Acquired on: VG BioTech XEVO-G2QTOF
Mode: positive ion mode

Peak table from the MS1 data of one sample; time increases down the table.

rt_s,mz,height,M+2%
861,97.968,3.2e2,-
861,172.976,1.5e2,-
862,136.954,2.3e2,-
863,241.879,1.4e2,-
863,143.962,3.9e2,-
863,146.935,3.1e2,-
863,164.945,2.3e2,-
863,158.006,2.2e2,-
864,96.961,3.0e2,-
864,154.965,1.6e2,-
866,156.968,2.1e2,-
866,136.950,3.1e2,-
868,202.949,1.5e2,-
868,159.968,4.9e2,-
868,106.990,1.4e2,-
869,156.965,3.0e2,-
869,142.958,2.5e2,-
869,158.002,2.3e2,-
869,153.125,1.9e2,-
869,182.959,2.0e2,-
870,113.963,5.3e2,-
870,139.968,1.6e2,-
870,184.963,1.4e2,-
870,171.992,1.4e2,-
870,136.953,2.4e2,-
870,147.936,1.5e2,-
871,159.963,3.5e2,-
872,136.949,1.7e2,-
872,147.931,1.6e2,-
872,161.970,2.6e2,-
872,148.975,1.3e2,-
874,146.937,2.6e2,-
875,89.939,1.9e2,-
876,97.971,2.5e2,-
877,142.960,3.0e2,-
878,128.950,7.7e2,-
878,145.930,3.8e2,-
878,182.961,2.2e2,-
879,143.955,2.6e2,-
879,186.982,1.4e2,-
879,187.962,1.5e2,-
879,89.941,1.5e2,-
880,182.981,3.3e2,-
880,96.957,1.8e2,-
880,154.967,1.5e2,-
880,184.986,2.6e2,-
880,142.958,2.0e2,-
881,182.986,4.8e2,-
881,146.935,2.2e2,-
881,147.931,1.6e2,-
881,184.961,1.3e2,-
881,139.966,2.2e2,-
881,258.884,1.4e2,-
882,142.962,2.9e2,-
883,97.969,2.8e2,-
884,158.005,1.8e2,-
884,158.002,2.9e2,-
884,193.924,1.4e2,-
884,182.983,3.4e2,-
884,171.992,1.4e2,-
885,187.964,1.6e2,-
885,258.888,2.0e2,-
885,96.960,2.9e2,-
886,112.956,1.6e2,-
886,114.969,1.4e2,-
887,275.891,1.5e2,-
887,154.966,1.5e2,-
888,161.967,1.8e2,-
888,106.992,1.5e2,-
888,107.949,2.4e2,-
888,184.988,2.3e2,-
888,130.009,1.5e2,-
888,182.987,3.6e2,-
888,146.938,2.5e2,-
888,163.936,2.5e2,-
890,145.928,3.4e2,-
890,117.938,3.0e2,-
890,146.935,1.7e2,-
892,106.991,1.4e2,-
893,156.966,2.8e2,-
893,148.977,1.5e2,-
893,146.939,2.3e2,-
893,114.972,1.3e2,-
893,157.997,1.6e2,-
894,130.012,1.5e2,-
895,97.968,3.2e2,-
895,117.931,2.8e2,-
895,258.886,1.8e2,-
897,223.067,1.4e2,-
898,145.926,3.9e2,-
898,171.995,1.9e2,-
